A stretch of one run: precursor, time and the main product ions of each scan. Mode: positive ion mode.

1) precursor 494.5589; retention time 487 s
ms2 = [(81.0302,88),(111.1183,79),(217.1463,76),(263.1621,50),(311.3022,59),(431.7724,50),(435.3643,100),(437.3345,56),(491.3008,59),(492.3215,56),(492.5013,53)]

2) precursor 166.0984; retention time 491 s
ms2 = [(83.0633,9),(84.0483,4),(85.0419,5),(124.0901,79),(125.0832,14),(148.0827,4),(166.0992,100)]

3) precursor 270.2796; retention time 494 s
ms2 = [(83.0871,5),(85.1047,9),(144.1399,4),(151.1475,3),(220.2253,5),(252.2722,3),(253.0607,4),(270.2815,100)]

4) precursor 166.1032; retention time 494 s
ms2 = [(120.0822,7),(124.0885,100),(125.0785,6),(127.0493,5),(148.0956,15),(161.9007,9)]

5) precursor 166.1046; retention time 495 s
ms2 = [(83.0639,18),(84.0407,5),(107.0265,5),(124.0535,8),(124.0885,100),(125.0690,11),(148.0918,7),(150.0706,13)]

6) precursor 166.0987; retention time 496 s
ms2 = [(84.0481,10),(124.0885,82),(125.0690,13),(148.0895,11),(166.0983,100)]

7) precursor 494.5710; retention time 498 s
ms2 = [(85.1012,5),(98.9871,12),(116.9998,4),(175.1159,5),(195.1224,4),(243.2863,5),(271.3134,5),(312.3076,6),(333.3167,5),(433.3374,6),(435.3687,7),(437.3782,6),(448.2263,5),(474.2776,7),(474.3890,7),(478.3429,4),(492.5574,5),(494.5663,100)]

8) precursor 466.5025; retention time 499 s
ms2 = [(111.1191,19),(167.0712,17),(191.1431,15),(255.2275,14),(270.3349,25),(289.1487,14),(304.1368,15),(330.1060,15),(341.2890,21),(372.2255,15),(404.9171,14),(466.4997,100)]

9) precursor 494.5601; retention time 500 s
ms2 = [(81.0720,65),(175.1323,48),(177.1123,40),(187.0387,100),(251.0491,48),(287.2715,44),(306.2806,38),(360.0835,31),(379.1651,37),(490.1120,48),(491.2867,40),(492.0321,40)]

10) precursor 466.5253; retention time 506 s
ms2 = [(89.0617,9),(121.1049,6),(141.0956,8),(168.0547,7),(173.1047,8),(204.9535,8),(212.0980,8),(297.0955,7),(301.0624,12),(327.1419,8),(357.0899,7),(371.1671,11),(462.9261,8),(463.2892,5),(466.5313,100)]

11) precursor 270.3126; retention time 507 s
ms2 = [(81.0736,7),(85.1049,8),(125.1310,7),(159.1200,6),(200.1090,9),(228.9775,11),(231.0790,8),(253.1509,7),(253.9261,5),(270.3141,100)]

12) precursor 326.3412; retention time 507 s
ms2 = [(245.1045,4),(264.0172,5),(283.1619,4),(284.2905,14),(285.3243,4),(288.0944,8),(324.3280,15),(326.3443,100)]

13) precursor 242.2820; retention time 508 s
ms2 = [(85.1035,5),(151.1502,4),(216.2705,8),(242.2857,100)]

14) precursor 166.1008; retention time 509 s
ms2 = [(83.0615,8),(124.0865,59),(148.0914,4),(166.0993,100)]

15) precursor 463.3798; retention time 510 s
ms2 = [(81.0712,39),(121.1081,42),(139.0733,100),(153.0916,49),(157.1136,40),(209.0170,33),(223.0307,40),(236.0604,39),(242.2893,44),(311.2922,53),(319.2966,28),(347.1820,30),(375.1398,32),(432.3770,53),(445.3639,100),(446.3671,44),(446.4650,47)]

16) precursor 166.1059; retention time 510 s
ms2 = [(124.0887,100),(125.0842,12),(125.1139,7),(148.0876,5)]

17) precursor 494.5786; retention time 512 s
ms2 = [(89.0598,22),(98.9837,100),(134.0898,34),(135.1138,19),(157.1253,23),(190.1044,35),(203.0769,23),(233.0020,20),(284.8244,32),(317.3189,21),(354.7363,21),(391.2043,20),(411.3480,30),(435.3697,51),(453.3441,27),(454.3263,33),(478.8205,23),(492.4981,36)]

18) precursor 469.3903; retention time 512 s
ms2 = [(85.1050,6),(132.9857,5),(160.0629,6),(163.0973,6),(229.1926,6),(343.8739,11),(344.1921,6),(371.0474,6),(390.2793,5),(408.2418,6),(466.2972,5),(466.3764,6),(466.5368,86),(467.2549,5),(467.3008,14),(467.3494,17),(467.5498,29),(469.3847,100)]

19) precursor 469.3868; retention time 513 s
ms2 = [(93.0706,4),(133.1044,4),(150.0555,4),(162.9083,4),(163.9071,4),(227.2373,5),(229.1654,6),(284.8160,4),(322.0185,4),(420.7351,5),(465.7472,5),(466.2397,5),(466.5330,40),(467.2906,8),(467.3327,6),(467.5354,31),(467.8394,4),(469.3882,100)]

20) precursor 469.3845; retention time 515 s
ms2 = [(126.0212,8),(177.0556,7),(240.9813,8),(284.8165,7),(384.7484,9),(449.4092,7),(466.4682,5),(466.5347,100),(467.2890,5),(467.3439,7),(467.4424,13),(467.5284,31),(469.3900,34)]

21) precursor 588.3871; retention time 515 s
ms2 = [(101.0754,14),(117.0901,16),(137.1360,8),(173.1607,9),(175.1306,19),(195.1387,8),(197.0573,10),(227.1967,26),(233.1742,8),(234.1575,8),(247.8164,8),(289.2018,8),(309.2852,10),(358.9012,7),(433.3111,8),(579.9383,13),(586.4080,16),(588.3835,100)]

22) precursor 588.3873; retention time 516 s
ms2 = [(85.1094,11),(86.0625,15),(87.0503,15),(115.1166,18),(117.0912,55),(124.0883,11),(173.1627,12),(227.1995,34),(229.1380,11),(233.1663,12),(234.1778,22),(250.1828,13),(310.3126,21),(329.9442,13),(585.4034,14),(585.9089,16),(586.4151,22),(588.3843,100)]

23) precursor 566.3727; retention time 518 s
ms2 = [(117.0958,6),(119.0759,5),(133.0615,6),(137.0987,5),(148.0480,7),(175.1219,7),(200.0646,8),(227.2029,23),(255.2287,7),(282.2764,7),(299.3034,11),(310.3116,25),(311.3098,6),(403.2724,6),(479.3185,6),(563.3726,12),(564.3685,13),(566.3757,100)]

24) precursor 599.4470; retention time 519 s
ms2 = [(81.0320,10),(86.0962,6),(99.0825,5),(115.1142,14),(133.0891,7),(173.1561,11),(180.9823,8),(185.1385,8),(214.1537,9),(233.1697,10),(243.1779,12),(356.7817,6),(541.4166,6),(582.5204,8),(596.3939,11),(596.9077,6),(597.5133,8),(599.4511,100)]

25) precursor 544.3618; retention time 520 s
ms2 = [(81.0353,10),(117.0942,21),(133.0934,10),(148.0898,8),(165.0900,13),(199.1607,8),(211.0508,7),(255.1619,8),(277.0823,7),(334.1410,7),(394.3014,13),(418.2437,10),(467.3055,10),(515.5325,7),(528.4722,7),(541.3867,10),(542.4978,8),(544.3619,100)]

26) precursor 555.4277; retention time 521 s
ms2 = [(124.0942,13),(135.0986,6),(135.1147,7),(281.2876,7),(284.2605,9),(298.2582,10),(385.1827,8),(400.3280,7),(417.3779,9),(472.3602,9),(535.5212,11),(552.0409,24),(552.5322,10),(552.7198,9),(553.2958,8),(553.4386,8),(553.8525,6),(555.4211,100)]

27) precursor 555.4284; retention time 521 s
ms2 = [(101.0998,10),(124.0889,11),(133.0777,8),(169.0645,8),(171.0990,8),(233.1116,8),(241.1448,9),(297.2614,7),(299.3248,15),(312.2923,8),(313.2836,9),(552.0391,11),(552.5222,18),(553.3575,19),(553.4321,13),(553.8506,9),(553.9007,10),(555.4251,100)]

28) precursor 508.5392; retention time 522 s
ms2 = [(83.0869,7),(99.0455,6),(148.0842,6),(165.0909,5),(211.0780,6),(227.1983,12),(242.0915,5),(251.2345,7),(284.2919,10),(312.3298,6),(328.9413,6),(382.3261,6),(387.2382,7),(453.2970,6),(504.7057,5),(505.2918,6),(505.3323,8),(508.5465,100)]

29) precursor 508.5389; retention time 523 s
ms2 = [(169.0386,65),(172.1175,78),(219.0911,62),(224.1350,65),(255.2397,73),(256.2689,50),(264.1821,60),(284.3122,80),(303.1503,58),(327.2118,80),(339.0577,55),(343.1664,58),(367.0261,73),(383.0972,100),(428.9979,62),(449.2147,55),(477.8332,60),(506.3033,80)]

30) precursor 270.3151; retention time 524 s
ms2 = [(85.1033,4),(112.1101,4),(139.1138,3),(169.0503,4),(209.1192,3),(270.3175,100)]

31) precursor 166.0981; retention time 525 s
ms2 = [(84.0463,3),(124.0887,81),(125.0722,10),(125.0885,7),(132.0755,3),(134.0926,5),(137.1070,3),(166.0991,100)]

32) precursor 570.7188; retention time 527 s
ms2 = [(81.0333,14),(115.1214,6),(117.0909,11),(118.9987,5),(166.0947,5),(172.1283,7),(204.1622,7),(233.1185,5),(287.1849,8),(301.3043,5),(312.3221,5),(447.3001,5),(487.3260,6),(499.1756,5),(500.1905,5),(565.8974,6),(567.5873,12),(570.7203,100)]

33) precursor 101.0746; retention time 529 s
ms2 = [(100.0780,28),(100.1136,5),(101.0378,10),(101.0735,100)]

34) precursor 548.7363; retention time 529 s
ms2 = [(101.0950,9),(108.0873,26),(115.0777,12),(117.0925,100),(146.1172,12),(148.0518,10),(166.1289,17),(174.1239,10),(175.1369,54),(190.8976,10),(195.1460,14),(233.1721,17),(291.2160,22),(323.6831,9),(408.3154,10),(459.3698,10),(528.4769,9),(546.5414,12)]

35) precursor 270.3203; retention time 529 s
ms2 = [(85.0999,5),(137.1307,4),(149.0964,6),(185.1195,3),(189.1065,4),(251.2038,4),(253.1074,3),(270.3166,100)]

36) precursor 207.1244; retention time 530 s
ms2 = [(133.0832,12),(148.0880,20),(150.0660,16),(165.1162,100),(165.9732,7),(166.0974,24),(166.1149,14),(178.1347,7),(207.1255,96)]

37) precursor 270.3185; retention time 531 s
ms2 = [(97.1039,9),(171.0802,6),(193.1958,6),(211.1173,10),(220.8895,9),(227.2592,5),(252.1965,9),(253.1701,9),(268.2674,8),(270.3164,100)]

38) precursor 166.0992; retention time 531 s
ms2 = [(84.0459,11),(120.1635,3),(124.0880,71),(125.0731,8),(148.0923,5),(149.0764,2),(166.0986,100)]

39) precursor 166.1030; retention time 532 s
ms2 = [(83.0610,6),(84.0466,13),(123.0906,5),(124.0889,100),(125.0745,12),(127.0498,4),(148.0901,9),(149.0741,8)]

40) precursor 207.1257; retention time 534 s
ms2 = [(83.0575,11),(124.0830,11),(145.0394,7),(149.1157,6),(150.0639,10),(160.9630,8),(165.1134,85),(166.0993,19),(191.1451,7),(207.1248,100)]

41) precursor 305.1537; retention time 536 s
ms2 = [(80.0543,100),(90.9903,30),(146.0616,62),(168.0445,30),(175.1492,45),(185.9707,31),(203.1520,47),(228.0790,58),(245.1309,56),(262.8391,56),(303.1409,61)]

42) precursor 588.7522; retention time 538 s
ms2 = [(87.0475,42),(117.0951,100),(128.0805,53),(131.0374,44),(146.0885,53),(146.1131,47),(174.1546,47),(191.9054,47),(233.1745,50),(234.1816,53),(244.1626,57),(248.1619,44),(264.1712,43),(273.1839,64),(387.2608,50),(545.3683,42),(585.4348,56),(586.4756,47)]

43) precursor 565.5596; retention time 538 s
ms2 = [(117.0929,23),(145.1063,11),(149.0998,9),(175.1405,17),(232.0709,10),(281.2960,20),(282.2810,77),(283.2793,12),(299.3073,11),(300.1815,11),(300.3082,12),(309.3325,12),(310.2678,10),(310.3127,100),(311.3149,22),(327.3394,13),(353.2586,10),(562.3159,13)]

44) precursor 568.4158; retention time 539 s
ms2 = [(116.0872,12),(117.0920,56),(118.0956,13),(137.1081,12),(146.1131,19),(159.1405,14),(175.1337,39),(233.1771,47),(281.2909,25),(282.2771,50),(299.3028,12),(310.3095,100),(311.3117,13),(327.3363,33),(349.2535,21),(565.5731,67),(566.5220,11),(566.5687,44)]

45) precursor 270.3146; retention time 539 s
ms2 = [(85.1011,89),(92.0481,64),(96.0890,64),(123.1129,93),(149.0729,100),(202.1355,82),(217.2037,86),(230.1438,64)]

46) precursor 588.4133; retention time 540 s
ms2 = [(81.0333,64),(103.0376,38),(117.0908,84),(168.0795,40),(175.1318,100),(186.1229,75),(231.0849,44),(242.0668,43),(248.1650,70),(273.1907,43),(310.2995,38),(352.2615,49),(468.3159,60),(511.2616,48),(531.2491,40),(545.4037,40),(579.1010,56),(586.4601,49)]

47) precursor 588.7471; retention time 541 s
ms2 = [(108.0860,61),(175.1287,73),(186.1212,73),(227.8135,57),(233.1752,77),(245.2274,52),(250.8602,54),(310.3161,100),(311.3059,66),(363.0748,68),(371.2461,86),(388.1331,70),(409.2762,50),(545.8637,55),(554.3927,84),(585.4028,96),(585.9088,50),(586.5161,55)]

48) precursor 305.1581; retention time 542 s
ms2 = [(91.0576,8),(162.0657,5),(180.9205,7),(212.1107,5),(212.2355,4),(213.2405,6),(214.8781,5),(280.9059,4),(288.1684,6),(305.1591,100)]

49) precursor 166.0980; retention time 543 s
ms2 = [(83.0649,3),(84.0469,4),(109.0760,1),(121.0753,2),(124.0880,55),(125.0625,2),(125.0898,2),(127.8428,2),(148.0897,4),(150.0677,2),(166.0989,100)]

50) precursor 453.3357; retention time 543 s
ms2 = [(101.0695,6),(106.0688,4),(119.0011,9),(133.0869,5),(147.0131,4),(152.0085,4),(169.1927,6),(179.1015,4),(187.0346,27),(190.9070,7),(203.1815,4),(234.9895,5),(306.1938,7),(313.2753,4),(436.3340,6),(451.2269,12),(453.3305,100)]

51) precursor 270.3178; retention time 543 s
ms2 = [(81.0709,7),(136.0856,9),(153.0872,6),(172.0964,8),(210.9826,7),(211.0221,10),(230.1410,9),(231.1351,10),(254.1042,5),(270.3171,100)]

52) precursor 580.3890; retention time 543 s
ms2 = [(133.0908,12),(149.0267,8),(173.1186,10),(175.1297,11),(227.2020,12),(233.1831,14),(244.1697,10),(247.1644,10),(253.1474,8),(255.2302,15),(273.1863,13),(282.2799,16),(283.2788,12),(310.3093,13),(324.2913,9),(325.2989,10),(577.4125,12),(580.3918,100)]

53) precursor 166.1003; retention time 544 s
ms2 = [(84.0482,4),(107.0603,2),(124.0891,52),(125.0732,6),(128.0484,2),(148.0852,7),(152.9700,2),(154.9249,4),(166.0984,100)]

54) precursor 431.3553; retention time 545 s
ms2 = [(98.9861,66),(109.1073,7),(133.0988,7),(137.0630,18),(137.1361,7),(153.0558,8),(164.1154,8),(165.0548,15),(167.0684,25),(174.1380,9),(177.0924,10),(179.1067,11),(207.1080,7),(291.1856,8),(404.3684,7),(429.2988,17),(429.3763,10),(431.3513,100)]

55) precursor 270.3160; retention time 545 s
ms2 = [(85.1046,5),(92.0480,4),(188.1185,4),(211.0640,3),(230.1344,3),(231.1218,4),(234.1853,6),(270.3172,100)]

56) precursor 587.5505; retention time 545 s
ms2 = [(80.9539,3),(83.0876,4),(97.1032,3),(115.0750,3),(117.0915,6),(175.1352,8),(215.1463,4),(247.8277,4),(252.0864,4),(267.1803,4),(279.2239,3),(349.2584,4),(372.3146,3),(421.2250,3),(429.2760,3),(513.2292,3),(559.4774,4),(587.5521,100)]

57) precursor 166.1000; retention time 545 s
ms2 = [(83.0609,2),(85.0422,2),(98.0606,2),(123.0876,2),(124.0885,70),(125.0771,12),(148.0890,5),(166.0991,100)]

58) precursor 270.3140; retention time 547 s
ms2 = [(224.0355,91),(230.1501,81),(243.1353,72),(268.2615,100)]

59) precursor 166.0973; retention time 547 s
ms2 = [(83.0635,6),(84.0455,4),(107.0607,2),(109.0712,4),(124.0881,93),(125.0601,4),(125.0839,3),(126.0758,2),(148.0886,19),(149.0762,3),(150.0961,3),(166.0992,100)]

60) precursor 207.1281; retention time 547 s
ms2 = [(83.0650,5),(106.0685,6),(109.0371,6),(124.0876,10),(148.0885,31),(149.0897,9),(150.0681,14),(150.0888,5),(150.1296,5),(161.0754,6),(164.9853,6),(165.1154,20),(166.0976,11),(173.0980,8),(178.1148,7),(207.1261,100)]

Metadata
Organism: Homo sapiens
MS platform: maXis
Preparation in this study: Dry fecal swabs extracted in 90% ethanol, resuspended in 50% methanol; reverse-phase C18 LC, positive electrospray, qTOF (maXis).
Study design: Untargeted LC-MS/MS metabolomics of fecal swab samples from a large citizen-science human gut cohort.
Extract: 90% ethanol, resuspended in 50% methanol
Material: feces
Clinical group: unhealthy (not otherwise specified)
Study: AmericanGut3K dataset
